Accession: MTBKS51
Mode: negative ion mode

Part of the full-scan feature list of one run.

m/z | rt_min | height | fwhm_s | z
291.177 | 7.48 | 1.7e1 | 4 | -
127.868 | 7.49 | 2.1e1 | 10 | -
492.099 | 7.49 | 2.0e1 | 3 | -
458.150 | 7.51 | 2.6e1 | 8 | -
477.108 | 7.51 | 2.0e1 | 4 | -
100.934 | 7.51 | 1.7e1 | 3 | -
576.060 | 7.51 | 1.4e1 | 4 | -
476.105 | 7.52 | 2.7e1 | 7 | -
172.834 | 7.57 | 3.3e1 | 22 | -
125.878 | 7.59 | 2.8e1 | 4 | -
127.871 | 7.59 | 2.2e1 | 7 | -
117.929 | 7.59 | 1.5e1 | 11 | -
492.106 | 7.63 | 2.1e1 | 7 | -
195.812 | 7.64 | 2.6e1 | 7 | -
197.808 | 7.69 | 2.4e1 | 8 | -
125.873 | 7.70 | 3.3e1 | 10 | -
103.921 | 7.70 | 1.5e1 | 14 | -
102.949 | 7.71 | 2.5e1 | 32 | -
127.872 | 7.73 | 2.5e1 | 17 | -
195.814 | 7.75 | 1.9e1 | 5 | -
162.839 | 7.77 | 3.0e1 | 6 | -
170.833 | 7.78 | 4.1e1 | 11 | -
160.842 | 7.81 | 3.4e1 | 7 | -
168.836 | 7.81 | 2.8e1 | 16 | -
117.931 | 7.81 | 1.7e1 | 9 | -
125.876 | 7.82 | 2.9e1 | 4 | -
116.928 | 7.84 | 8.3e1 | 64 | -
125.874 | 7.84 | 3.8e1 | 8 | -
197.810 | 7.88 | 2.9e1 | 14 | -
137.008 | 7.94 | 3.7e1 | 29 | -
162.842 | 7.94 | 2.3e1 | 9 | -
168.839 | 7.95 | 2.8e1 | 8 | -
195.809 | 7.95 | 1.5e1 | 4 | -
160.845 | 7.97 | 2.6e1 | 4 | -
472.107 | 7.98 | 1.5e1 | 4 | -
562.099 | 7.99 | 8.0e1 | 21 | -
927.365 | 8.00 | 1.4e1 | 7 | -
170.833 | 8.01 | 4.4e1 | 11 | -
115.922 | 8.02 | 2.9e1 | 4 | -
563.102 | 8.03 | 7.7e1 | 20 | -
473.100 | 8.03 | 1.9e1 | 5 | -
100.932 | 8.03 | 1.8e1 | 4 | -
552.069 | 8.04 | 3.3e1 | 6 | -
473.110 | 8.04 | 1.7e1 | 7 | -
476.103 | 8.05 | 2.7e1 | 12 | -
195.812 | 8.05 | 2.2e1 | 4 | -
564.101 | 8.06 | 2.5e1 | 4 | -
492.097 | 8.06 | 1.8e1 | 11 | -
517.108 | 8.07 | 2.8e1 | 6 | -
197.808 | 8.08 | 2.7e1 | 3 | -
161.859 | 8.08 | 1.5e1 | 6 | -
552.073 | 8.08 | 2.4e1 | 5 | -
127.872 | 8.12 | 2.1e1 | 3 | -
117.931 | 8.14 | 1.8e1 | 18 | -
534.110 | 8.19 | 2.2e1 | 5 | -
161.869 | 8.19 | 1.4e1 | 4 | -
170.834 | 8.20 | 4.3e1 | 23 | -
137.010 | 8.20 | 2.7e1 | 14 | -
195.814 | 8.20 | 2.5e1 | 5 | -
168.836 | 8.21 | 3.2e1 | 11 | -
117.925 | 8.23 | 1.6e1 | 5 | -
100.932 | 8.24 | 1.9e1 | 4 | -
159.866 | 8.24 | 1.6e1 | 5 | -
168.839 | 8.25 | 2.9e1 | 18 | -
476.111 | 8.26 | 2.0e1 | 4 | -
197.810 | 8.28 | 2.9e1 | 3 | -
102.950 | 8.30 | 2.3e1 | 22 | -
162.840 | 8.30 | 2.7e1 | 19 | -
125.873 | 8.31 | 3.7e1 | 30 | -
511.252 | 8.32 | 2.5e1 | 6 | -
172.833 | 8.33 | 4.7e1 | 8 | -
174.829 | 8.33 | 2.1e1 | 20 | -
476.101 | 8.34 | 1.9e1 | 5 | -
141.872 | 8.34 | 1.4e1 | 5 | -
197.810 | 8.36 | 2.7e1 | 5 | -
195.811 | 8.37 | 2.6e1 | 4 | -
103.919 | 8.37 | 1.6e1 | 7 | -
365.922 | 8.38 | 1.7e1 | 3 | -
160.841 | 8.39 | 3.2e1 | 13 | -
137.007 | 8.40 | 3.6e1 | 11 | -
172.831 | 8.42 | 3.1e1 | 8 | -
127.871 | 8.42 | 2.4e1 | 36 | -
363.925 | 8.44 | 2.3e1 | 6 | -
511.249 | 8.46 | 2.9e1 | 3 | -
223.029 | 8.46 | 2.6e1 | 6 | -
137.010 | 8.46 | 3.8e1 | 8 | -
160.844 | 8.47 | 3.2e1 | 11 | -
168.834 | 8.48 | 2.8e1 | 8 | -
363.919 | 8.49 | 1.6e1 | 8 | -
100.932 | 8.52 | 2.0e1 | 5 | -
197.808 | 8.52 | 3.2e1 | 5 | -
137.008 | 8.55 | 3.7e1 | 11 | -
159.868 | 8.55 | 1.6e1 | 4 | -
162.837 | 8.57 | 2.3e1 | 7 | -
199.804 | 8.57 | 2.0e1 | 9 | -
125.875 | 8.58 | 3.1e1 | 8 | -
170.833 | 8.59 | 4.4e1 | 9 | -
172.835 | 8.59 | 4.0e1 | 4 | -
168.838 | 8.59 | 3.1e1 | 7 | -
102.948 | 8.64 | 2.3e1 | 50 | -
161.868 | 8.65 | 1.6e1 | 11 | -
174.831 | 8.67 | 1.5e1 | 9 | -
136.873 | 8.70 | 1.5e1 | 7 | -
117.925 | 8.72 | 1.5e1 | 5 | -
115.919 | 8.73 | 2.7e1 | 17 | -
576.106 | 8.73 | 1.4e1 | 5 | -
146.941 | 8.74 | 1.6e1 | 9 | -
125.874 | 8.78 | 3.3e1 | 11 | -
172.833 | 8.79 | 4.3e1 | 12 | -
168.837 | 8.79 | 2.9e1 | 10 | -
197.807 | 8.80 | 4.5e1 | 10 | -
162.840 | 8.80 | 3.2e1 | 15 | -
117.928 | 8.80 | 2.3e1 | 22 | -
141.866 | 8.80 | 1.4e1 | 6 | -
164.838 | 8.81 | 1.5e1 | 5 | -
127.870 | 8.82 | 2.0e1 | 8 | -
195.813 | 8.83 | 3.5e1 | 6 | -
447.130 | 8.83 | 3.4e1 | 9 | -
125.876 | 8.84 | 4.0e1 | 6 | -
160.842 | 8.85 | 3.2e1 | 7 | -
199.801 | 8.85 | 2.3e1 | 4 | -
161.859 | 8.90 | 1.4e1 | 6 | -
170.834 | 8.91 | 5.3e1 | 18 | -
511.054 | 8.95 | 7.9e1 | 4 | -
526.096 | 8.95 | 2.3e1 | 7 | -
1015.192 | 8.95 | 2.0e1 | 3 | -
556.008 | 8.95 | 1.9e1 | 4 | -
529.085 | 8.95 | 1.5e1 | 6 | -
520.061 | 8.96 | 8.2e1 | 6 | 1
647.326 | 8.96 | 4.1e1 | 4 | 1
647.016 | 8.96 | 3.7e1 | 13 | -
514.023 | 8.96 | 3.6e1 | 3 | -
501.134 | 8.96 | 2.7e1 | 5 | -
634.992 | 8.96 | 1.6e1 | 3 | -
684.022 | 8.96 | 1.4e1 | 5 | -
115.918 | 8.96 | 2.6e1 | 6 | -
103.920 | 8.96 | 1.6e1 | 3 | -
518.076 | 8.97 | 1.4e1 | 4 | -
447.130 | 8.99 | 2.5e1 | 4 | -
172.831 | 9.01 | 4.7e1 | 17 | -
556.006 | 9.01 | 2.4e1 | 3 | -
174.832 | 9.01 | 2.4e1 | 6 | -
532.088 | 9.02 | 2.5e1 | 2 | -
526.089 | 9.02 | 1.6e1 | 7 | -
100.934 | 9.03 | 1.5e1 | 8 | -
648.316 | 9.03 | 1.5e1 | 5 | -
168.837 | 9.05 | 4.1e1 | 17 | -
522.053 | 9.05 | 2.8e1 | 6 | -
221.151 | 9.07 | 2.9e1 | 8 | -
528.093 | 9.07 | 2.9e1 | 7 | -
293.178 | 9.07 | 2.6e1 | 7 | 1
532.098 | 9.08 | 2.4e1 | 4 | 1
174.829 | 9.08 | 2.0e1 | 7 | -
520.054 | 9.09 | 6.8e1 | 8 | -
513.026 | 9.09 | 2.1e1 | 6 | -
677.996 | 9.10 | 1.5e1 | 4 | -
160.838 | 9.11 | 2.3e1 | 5 | -
514.023 | 9.12 | 1.8e1 | 5 | -
486.098 | 9.12 | 1.5e1 | 5 | -
647.004 | 9.14 | 2.5e1 | 5 | -
197.812 | 9.14 | 2.0e1 | 4 | -
125.877 | 9.15 | 1.5e1 | 3 | -
501.134 | 9.16 | 2.4e1 | 5 | -
532.088 | 9.17 | 2.7e1 | 6 | -
172.834 | 9.18 | 5.4e1 | 3 | -
197.806 | 9.19 | 2.3e1 | 4 | -
647.318 | 9.20 | 2.4e1 | 4 | -
168.838 | 9.21 | 3.5e1 | 4 | -
136.876 | 9.21 | 2.3e1 | 6 | -
675.996 | 9.21 | 2.1e1 | 6 | -
512.025 | 9.22 | 4.5e1 | 6 | -
447.130 | 9.22 | 2.4e1 | 4 | -
195.818 | 9.23 | 2.3e1 | 4 | -
676.017 | 9.23 | 2.2e1 | 6 | -
127.869 | 9.23 | 1.8e1 | 8 | -
170.834 | 9.24 | 7.7e1 | 39 | -
236.105 | 9.24 | 5.1e1 | 22 | -
174.828 | 9.24 | 2.9e1 | 6 | -
160.841 | 9.24 | 2.4e1 | 7 | -
522.060 | 9.26 | 2.1e1 | 6 | -
164.844 | 9.26 | 1.5e1 | 3 | -
221.153 | 9.27 | 2.2e1 | 7 | -
168.837 | 9.28 | 3.4e1 | 2 | -
511.092 | 9.28 | 2.5e1 | 5 | -
556.017 | 9.29 | 1.5e1 | 4 | -
520.056 | 9.30 | 5.7e1 | 8 | -
103.920 | 9.30 | 1.5e1 | 11 | -
199.801 | 9.32 | 1.7e1 | 4 | -
512.024 | 9.33 | 3.9e1 | 5 | -
197.810 | 9.33 | 2.3e1 | 4 | -
162.839 | 9.34 | 2.6e1 | 4 | -
161.865 | 9.34 | 1.7e1 | 5 | -
647.000 | 9.34 | 1.7e1 | 5 | -
676.004 | 9.35 | 1.9e1 | 7 | -
522.054 | 9.36 | 2.1e1 | 5 | -
528.080 | 9.36 | 2.1e1 | 3 | -
339.198 | 9.36 | 1.7e1 | 4 | -
102.947 | 9.37 | 1.9e1 | 7 | -
368.975 | 9.38 | 4.9e1 | 20 | -
647.322 | 9.38 | 1.6e1 | 5 | -
172.830 | 9.39 | 5.1e1 | 22 | -
115.919 | 9.39 | 3.0e1 | 11 | -
160.841 | 9.41 | 4.2e1 | 5 | -
117.929 | 9.41 | 2.0e1 | 19 | -
221.157 | 9.42 | 2.2e1 | 6 | -
136.874 | 9.42 | 1.6e1 | 3 | -
174.830 | 9.45 | 3.3e1 | 20 | -
127.870 | 9.45 | 2.5e1 | 4 | -
195.810 | 9.50 | 4.4e1 | 7 | -
160.844 | 9.52 | 4.7e1 | 6 | -
339.199 | 9.53 | 1.8e1 | 5 | -
159.866 | 9.55 | 1.6e1 | 7 | -
164.837 | 9.56 | 1.8e1 | 5 | -
161.862 | 9.58 | 1.5e1 | 5 | -
102.949 | 9.60 | 2.5e1 | 19 | -
168.989 | 9.61 | 1.4e1 | 12 | -
195.813 | 9.65 | 5.1e1 | 7 | -
127.870 | 9.65 | 3.6e1 | 9 | -
141.869 | 9.68 | 1.8e1 | 14 | -
168.837 | 9.71 | 4.3e1 | 23 | -
134.896 | 9.71 | 2.0e1 | 4 | -
125.873 | 9.72 | 4.1e1 | 34 | -
138.873 | 9.72 | 1.4e1 | 4 | -
172.831 | 9.73 | 5.7e1 | 20 | -
136.874 | 9.73 | 1.7e1 | 5 | -
339.199 | 9.74 | 1.6e1 | 7 | -
197.809 | 9.75 | 6.8e1 | 30 | -
134.890 | 9.78 | 1.4e1 | 3 | -
368.977 | 9.78 | 4.4e1 | 4 | -
137.009 | 9.79 | 3.3e1 | 29 | -
531.284 | 9.80 | 5.6e1 | 4 | -
485.272 | 9.82 | 5.3e1 | 12 | -
249.184 | 9.82 | 5.2e1 | 6 | -
521.250 | 9.82 | 2.1e1 | 7 | -
170.834 | 9.83 | 6.4e1 | 10 | -
117.927 | 9.83 | 2.4e1 | 13 | -
115.920 | 9.83 | 3.2e1 | 25 | -
164.837 | 9.83 | 2.6e1 | 16 | -
195.814 | 9.86 | 5.4e1 | 9 | -
199.804 | 9.86 | 3.8e1 | 15 | -
174.825 | 9.86 | 2.0e1 | 4 | -
532.278 | 9.88 | 1.4e1 | 5 | -
115.918 | 9.89 | 2.7e1 | 5 | -
102.949 | 9.89 | 2.2e1 | 15 | -
180.862 | 9.90 | 1.4e1 | 4 | -
172.832 | 9.91 | 5.5e1 | 12 | -
136.873 | 9.94 | 2.4e1 | 4 | -
521.248 | 9.95 | 1.5e1 | 3 | -
195.813 | 9.99 | 5.0e1 | 4 | -
137.007 | 9.99 | 2.6e1 | 5 | -
368.978 | 9.99 | 1.4e1 | 6 | -
125.871 | 10.00 | 4.1e1 | 5 | -
164.834 | 10.00 | 2.5e1 | 5 | -
168.838 | 10.03 | 5.3e1 | 10 | -
136.874 | 10.03 | 2.3e1 | 3 | -
721.362 | 10.04 | 8.4e1 | 7 | -
713.329 | 10.04 | 2.4e1 | 5 | -
249.186 | 10.05 | 4.9e1 | 5 | -
711.330 | 10.05 | 3.2e1 | 5 | -
521.250 | 10.05 | 2.1e1 | 3 | -
712.351 | 10.05 | 1.9e1 | 3 | -
485.270 | 10.05 | 5.2e1 | 10 | -
117.927 | 10.05 | 2.1e1 | 7 | -
722.356 | 10.06 | 2.4e1 | 4 | -
164.840 | 10.06 | 2.0e1 | 6 | -
136.869 | 10.06 | 1.5e1 | 6 | -
172.829 | 10.08 | 5.2e1 | 9 | -
774.263 | 10.08 | 1.7e1 | 4 | -
162.841 | 10.11 | 4.6e1 | 4 | -
102.948 | 10.11 | 2.1e1 | 6 | -
199.805 | 10.12 | 4.2e1 | 4 | -
521.248 | 10.12 | 1.8e1 | 5 | -
125.873 | 10.14 | 4.5e1 | 8 | -
485.275 | 10.15 | 4.1e1 | 3 | -
170.834 | 10.16 | 7.1e1 | 25 | -
172.832 | 10.16 | 6.3e1 | 16 | -
164.835 | 10.16 | 2.4e1 | 4 | -
115.918 | 10.17 | 2.9e1 | 5 | -
138.867 | 10.17 | 1.4e1 | 4 | -
721.359 | 10.18 | 5.7e1 | 4 | -
127.872 | 10.19 | 2.9e1 | 24 | -
195.810 | 10.20 | 5.9e1 | 5 | -
100.934 | 10.22 | 1.7e1 | 8 | -
485.280 | 10.22 | 4.3e1 | 3 | -
174.832 | 10.22 | 3.1e1 | 4 | -
136.873 | 10.24 | 2.1e1 | 10 | -
164.838 | 10.25 | 2.0e1 | 6 | -
521.245 | 10.26 | 1.5e1 | 3 | -
249.183 | 10.27 | 3.9e1 | 7 | -
137.007 | 10.27 | 3.1e1 | 6 | -
117.928 | 10.27 | 2.2e1 | 10 | -
138.874 | 10.27 | 1.6e1 | 6 | -
713.349 | 10.28 | 1.6e1 | 6 | -
721.364 | 10.30 | 7.2e1 | 16 | -
176.832 | 10.30 | 1.5e1 | 7 | -
676.365 | 10.32 | 5.9e1 | 13 | -
195.814 | 10.32 | 5.5e1 | 6 | -
713.336 | 10.32 | 2.0e1 | 4 | -
485.278 | 10.32 | 4.8e1 | 6 | -
676.354 | 10.32 | 4.8e1 | 9 | -
531.276 | 10.32 | 4.5e1 | 8 | -
164.833 | 10.32 | 1.7e1 | 4 | -
141.870 | 10.33 | 2.0e1 | 6 | -
199.804 | 10.35 | 4.1e1 | 14 | -
711.332 | 10.37 | 3.6e1 | 5 | -
168.833 | 10.38 | 3.9e1 | 5 | -
418.982 | 10.38 | 1.8e1 | 5 | -
143.862 | 10.38 | 1.4e1 | 3 | -
174.829 | 10.39 | 3.8e1 | 43 | -
722.366 | 10.39 | 2.3e1 | 17 | -
676.367 | 10.41 | 3.9e1 | 5 | -
713.347 | 10.43 | 1.5e1 | 6 | -
168.837 | 10.44 | 4.5e1 | 20 | -
197.810 | 10.45 | 7.4e1 | 5 | -
195.810 | 10.45 | 5.8e1 | 11 | -
136.876 | 10.45 | 2.8e1 | 6 | -
178.861 | 10.45 | 1.5e1 | 3 | -
137.010 | 10.47 | 2.7e1 | 7 | -
117.932 | 10.48 | 1.7e1 | 6 | -
125.874 | 10.49 | 4.5e1 | 28 | -
162.837 | 10.50 | 5.3e1 | 4 | -
199.806 | 10.50 | 3.5e1 | 7 | -
711.333 | 10.51 | 2.4e1 | 7 | -
442.160 | 10.51 | 1.5e1 | 10 | -
136.872 | 10.54 | 2.6e1 | 6 | -
164.837 | 10.55 | 2.3e1 | 4 | -
722.364 | 10.55 | 1.9e1 | 4 | -
721.351 | 10.56 | 5.4e1 | 7 | -
713.317 | 10.56 | 1.7e1 | 6 | -
418.974 | 10.56 | 1.6e1 | 7 | -
649.292 | 10.56 | 1.5e1 | 5 | -
102.947 | 10.57 | 2.0e1 | 4 | -
711.323 | 10.58 | 3.5e1 | 3 | -
676.351 | 10.60 | 4.4e1 | 9 | -
164.840 | 10.60 | 1.9e1 | 2 | -
100.931 | 10.60 | 2.7e1 | 8 | -
125.872 | 10.61 | 3.8e1 | 27 | -
172.831 | 10.64 | 6.4e1 | 22 | -
127.871 | 10.64 | 3.2e1 | 5 | -
418.971 | 10.64 | 1.6e1 | 5 | -
141.869 | 10.65 | 1.5e1 | 9 | -
160.840 | 10.67 | 6.9e1 | 21 | -
161.866 | 10.67 | 2.3e1 | 5 | -
265.149 | 10.68 | 2.1e1 | 5 | -
162.840 | 10.71 | 6.3e1 | 81 | -
138.869 | 10.71 | 2.3e1 | 3 | -
100.924 | 10.71 | 2.1e1 | 4 | -
136.877 | 10.73 | 3.0e1 | 5 | -
117.928 | 10.73 | 2.0e1 | 7 | -
197.807 | 10.74 | 8.5e1 | 56 | -
134.873 | 10.74 | 1.9e1 | 7 | -
137.008 | 10.76 | 3.0e1 | 23 | -
405.263 | 10.76 | 1.9e1 | 7 | -
199.806 | 10.77 | 4.3e1 | 13 | -
102.946 | 10.78 | 1.9e1 | 4 | -
418.976 | 10.79 | 1.7e1 | 6 | -
114.933 | 10.82 | 1.4e1 | 5 | -
136.872 | 10.83 | 2.1e1 | 5 | -
176.830 | 10.84 | 1.8e1 | 4 | -
102.950 | 10.84 | 1.5e1 | 4 | -
141.868 | 10.87 | 2.0e1 | 10 | -
117.927 | 10.87 | 1.9e1 | 15 | -
115.920 | 10.88 | 3.8e1 | 59 | -
405.270 | 10.88 | 2.3e1 | 3 | -
102.945 | 10.88 | 1.7e1 | 5 | -
314.742 | 10.88 | 1.5e1 | 4 | -
195.810 | 10.89 | 6.1e1 | 16 | -
265.151 | 10.89 | 2.3e1 | 3 | -
168.836 | 10.90 | 5.2e1 | 30 | -
137.009 | 10.90 | 3.1e1 | 14 | -
418.969 | 10.92 | 1.6e1 | 5 | -
174.826 | 10.93 | 2.8e1 | 5 | -
199.801 | 10.94 | 2.6e1 | 4 | -
136.873 | 10.97 | 2.7e1 | 8 | -
161.865 | 10.97 | 1.7e1 | 5 | -
199.806 | 11.00 | 4.0e1 | 4 | -
164.833 | 11.00 | 2.2e1 | 4 | -
174.828 | 11.02 | 3.9e1 | 12 | -
125.875 | 11.02 | 3.7e1 | 6 | -
265.150 | 11.03 | 2.3e1 | 6 | -
102.945 | 11.04 | 1.9e1 | 7 | -
160.842 | 11.05 | 6.4e1 | 82 | -
141.868 | 11.05 | 1.9e1 | 7 | -
168.837 | 11.06 | 4.6e1 | 5 | -
162.839 | 11.07 | 6.3e1 | 12 | -
199.806 | 11.07 | 5.0e1 | 9 | -
134.892 | 11.07 | 2.0e1 | 4 | -
127.874 | 11.08 | 3.2e1 | 4 | 1
100.930 | 11.08 | 1.9e1 | 10 | -
172.830 | 11.09 | 6.8e1 | 21 | -
136.875 | 11.13 | 2.6e1 | 12 | -
134.873 | 11.13 | 1.9e1 | 9 | -
115.920 | 11.14 | 4.2e1 | 19 | -
102.945 | 11.16 | 1.9e1 | 4 | -
405.264 | 11.17 | 2.6e1 | 8 | -
138.870 | 11.18 | 2.8e1 | 5 | -
485.282 | 11.20 | 1.6e1 | 3 | -
168.834 | 11.20 | 5.4e1 | 5 | -
137.008 | 11.20 | 3.4e1 | 33 | -
100.930 | 11.21 | 2.0e1 | 5 | -
